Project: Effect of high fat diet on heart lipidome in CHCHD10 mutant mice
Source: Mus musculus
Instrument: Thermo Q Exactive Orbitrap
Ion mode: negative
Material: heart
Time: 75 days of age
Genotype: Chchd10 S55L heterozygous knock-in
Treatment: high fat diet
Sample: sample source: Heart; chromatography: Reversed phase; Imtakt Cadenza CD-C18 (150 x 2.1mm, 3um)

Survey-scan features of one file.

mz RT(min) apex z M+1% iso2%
889.6723 20.70 6.6e4 1 63 -
796.5481 20.72 6.3e5 1 41 -
1591.2523 20.72 4.0e5 1 109 66
993.6508 20.72 3.8e5 1 66 21
872.6840 20.72 3.6e5 1 47 -
1541.2372 20.72 3.5e5 1 89 39
851.6143 20.72 3.0e5 1 47 16
902.6104 20.72 2.8e5 1 66 24
214.4216 20.72 1.2e5 - - -
1508.1450 20.72 1.1e5 1 96 65
814.5440 20.72 8.4e4 - - -
1002.6003 20.72 8.1e4 1 92 -
790.5970 20.72 8.1e4 - - -
971.6553 20.72 6.4e4 - - -
214.6725 20.72 5.8e4 - - -
1569.2030 20.72 5.6e4 - - -
1005.6089 20.72 5.3e4 - - -
942.6515 20.74 3.7e5 1 48 15
941.6358 20.74 1.9e5 - - -
998.7537 20.74 1.3e5 - - -
1145.7411 20.74 5.7e4 - - -
1062.6399 20.74 4.9e4 - - -
870.6225 20.76 1.6e5 1 66 38
858.5205 20.76 5.0e4 - - -
910.6552 20.78 2.8e5 - - -
814.6417 20.78 2.2e5 1 52 -
863.6892 20.78 2.1e5 1 48 -
1565.2365 20.78 1.9e5 1 106 -
1515.2233 20.78 1.7e5 1 130 67
819.6619 20.78 8.7e4 - - -
846.6673 20.80 5.3e5 1 22 -
309.1710 20.80 6.1e4 - - -
750.5815 20.80 5.6e4 - - -
831.5786 20.82 2.8e5 1 36 10
961.6190 20.82 2.0e5 1 58 -
883.6922 20.82 1.5e5 1 59 -
1394.0476 20.82 5.5e4 2 89 -
883.6289 20.84 1.8e5 1 56 -
976.5858 20.84 1.4e5 1 75 -
784.5873 20.84 5.6e4 1 79 -
912.6711 20.86 2.0e5 1 60 -
972.7407 20.86 1.5e5 1 60 -
207.9177 20.86 1.4e5 - - -
1518.2361 20.86 7.7e4 - - -
208.1685 20.86 6.6e4 - - -
832.2998 20.86 5.7e4 - - -
831.0429 20.86 5.5e4 - - -
1111.8474 20.86 5.3e4 - - -
799.5685 20.86 5.0e4 - - -
967.6353 20.88 5.6e5 1 58 19
704.5611 20.88 3.5e5 1 24 -
894.6222 20.88 1.5e5 1 58 -
1567.2498 20.88 1.4e5 1 109 46
1018.5950 20.88 7.8e4 1 63 -
979.5933 20.88 7.6e4 1 72 -
945.6414 20.88 7.4e4 1 70 49
1029.6051 20.88 6.4e4 - - -
1166.9912 20.88 5.5e4 - - -
916.6376 20.90 6.3e5 1 52 15
782.5996 20.90 4.3e5 - - -
915.6275 20.90 2.6e5 - - -
870.6672 20.90 2.3e5 1 66 -
984.6252 20.90 1.9e5 1 48 19
849.5888 20.90 1.2e5 - - -
983.6121 20.90 1.2e5 - - -
1035.6243 20.90 1.1e5 1 77 -
1215.7832 20.92 6.3e5 1 74 30
807.6115 20.92 4.0e5 1 29 -
1163.7514 20.92 3.3e5 1 62 22
889.6190 20.92 2.6e5 1 57 40
840.6571 20.92 1.1e5 1 56 -
798.5647 20.92 1.0e5 - - -
906.6097 20.92 9.9e4 1 54 41
957.6066 20.92 6.8e4 1 79 -
822.5652 20.94 3.6e5 1 48 -
933.6295 20.94 1.5e5 1 55 -
817.5734 20.94 6.8e4 1 59 -
954.6442 20.94 6.4e4 - - -
1052.6132 20.94 5.9e4 1 63 -
932.6176 20.94 5.8e4 - - -
974.5954 20.94 5.7e4 - - -
1137.7371 20.94 5.1e4 - - -
629.5485 20.96 5.9e5 1 40 10
886.6551 20.96 5.4e5 1 71 23
890.5504 20.96 8.0e4 1 40 -
792.5923 20.96 7.7e4 1 52 -
680.5448 20.96 6.6e4 - - -
604.5261 20.96 5.3e4 - - -
839.5565 20.98 1.5e5 - - -
1010.6418 20.98 9.8e4 1 43 -
959.6451 20.98 5.9e4 - - -
1001.6138 20.98 5.6e4 - - -
1211.7496 21.00 3.1e5 1 67 -
769.6243 21.00 2.0e5 1 49 -
844.6542 21.02 5.3e5 1 48 -
878.5928 21.02 2.1e5 1 60 -
249.9782 21.02 1.8e5 - - -
882.6245 21.02 1.5e5 - - -
880.6063 21.02 1.5e5 - - -
1031.7333 21.02 1.5e5 1 67 20
748.5291 21.02 1.3e5 - - -
898.5810 21.02 1.1e5 - - -
835.5345 21.02 9.0e4 - - -
723.5794 21.02 6.3e4 1 71 -
747.5196 21.02 5.5e4 - - -
811.5337 21.02 5.2e4 - - -
1279.7361 21.02 5.2e4 - - -
850.5960 21.02 5.0e4 - - -
1463.9609 21.04 1.3e5 1 90 -
866.5904 21.04 7.5e4 1 73 -
1296.7270 21.04 4.8e4 - - -
614.5291 21.06 6.3e5 1 44 32
798.6034 21.06 4.7e5 1 51 14
857.5669 21.06 1.8e5 1 49 -
872.5804 21.06 1.8e5 1 52 -
692.5454 21.06 1.7e5 1 40 -
848.6182 21.06 1.6e5 1 29 -
907.6950 21.06 1.0e5 1 68 -
725.6066 21.06 8.7e4 - - -
578.5511 21.06 8.0e4 - - -
708.6164 21.06 7.5e4 1 67 -
946.6914 21.06 6.7e4 1 60 -
840.5759 21.08 3.6e5 1 65 20
673.5744 21.08 2.5e5 1 42 14
889.5696 21.08 9.6e4 - - -
737.5953 21.08 9.5e4 1 53 -
824.5776 21.08 9.3e4 1 50 -
925.5526 21.08 5.3e4 1 50 -
882.5464 21.09 9.6e4 1 45 -
908.5626 21.09 9.2e4 1 73 -
763.6106 21.09 8.9e4 - - -
726.5816 21.09 8.9e4 1 49 -
899.5361 21.09 6.3e4 - - -
830.5442 21.09 5.8e4 - - -
1241.7976 21.09 5.7e4 - - -
1036.7524 21.09 5.4e4 - - -
814.5596 21.11 3.7e5 1 48 15
656.5846 21.11 2.7e5 1 48 14
831.5500 21.11 1.8e5 1 47 16
743.6084 21.11 1.3e5 1 46 -
563.5514 21.11 1.0e5 1 56 -
646.5558 21.11 1.0e5 1 36 29
877.6857 21.11 7.7e4 - - -
809.5677 21.11 7.5e4 1 45 -
835.5833 21.11 6.4e4 - - -
804.5300 21.11 4.9e4 1 52 -
822.6034 21.13 4.7e5 1 52 -
723.5362 21.13 4.4e5 1 58 16
1004.7269 21.13 2.5e5 1 59 17
928.6813 21.13 9.4e4 - - -
709.5524 21.13 6.4e4 1 50 -
750.6361 21.13 6.3e4 - - -
896.6777 21.13 6.2e4 - - -
920.6781 21.13 6.0e4 - - -
890.5916 21.13 5.2e4 - - -
1180.7944 21.15 1.6e5 1 67 21
718.5624 21.17 1.0e5 1 46 -
865.5708 21.17 8.7e4 - - -
604.5662 21.17 5.5e4 - - -
640.5448 21.19 4.2e5 - - -
871.6625 21.19 4.2e5 1 50 21
922.6587 21.19 1.3e5 1 68 -
824.6169 21.19 1.2e5 1 42 -
742.5768 21.19 1.1e5 1 42 -
939.6839 21.19 6.0e4 1 72 -
792.5932 21.19 5.7e4 - - -
716.5608 21.19 5.4e4 - - -
871.6954 21.21 3.4e5 1 55 18
969.6506 21.21 6.8e4 - - -
850.6649 21.23 2.0e5 1 44 15
901.6633 21.23 1.8e5 1 44 10
612.5577 21.23 1.7e5 - - -
675.6672 21.23 5.4e4 - - -
877.7056 21.25 4.0e5 1 49 16
676.5894 21.25 2.3e5 1 57 12
693.5797 21.25 2.0e5 1 48 17
789.6266 21.25 6.8e4 1 59 -
666.5610 21.25 6.6e4 - - -
945.6926 21.25 5.6e4 - - -
896.6443 21.27 3.5e5 1 78 30
856.6237 21.27 2.8e5 1 52 55
782.6527 21.27 7.1e4 1 43 -
1032.6200 21.27 4.9e4 1 95 -
981.6525 21.29 4.4e5 1 48 16
998.6423 21.29 1.9e5 1 60 16
947.6448 21.29 1.5e5 1 52 -
1049.6400 21.29 1.3e5 1 51 18
920.6266 21.29 1.1e5 1 45 32
1066.6286 21.29 9.0e4 1 47 -
997.6271 21.29 6.0e4 - - -
990.6044 21.29 5.8e4 1 77 -
1015.6305 21.29 5.6e4 - - -
964.6343 21.29 5.4e4 1 83 -
1043.6246 21.29 5.0e4 1 53 -
930.6542 21.31 4.9e5 1 48 16
785.6500 21.31 2.7e5 1 58 22
903.6362 21.31 2.2e5 1 47 42
929.6379 21.31 1.2e5 - - -
971.6221 21.31 8.1e4 1 59 47
986.7565 21.31 7.4e4 1 54 -
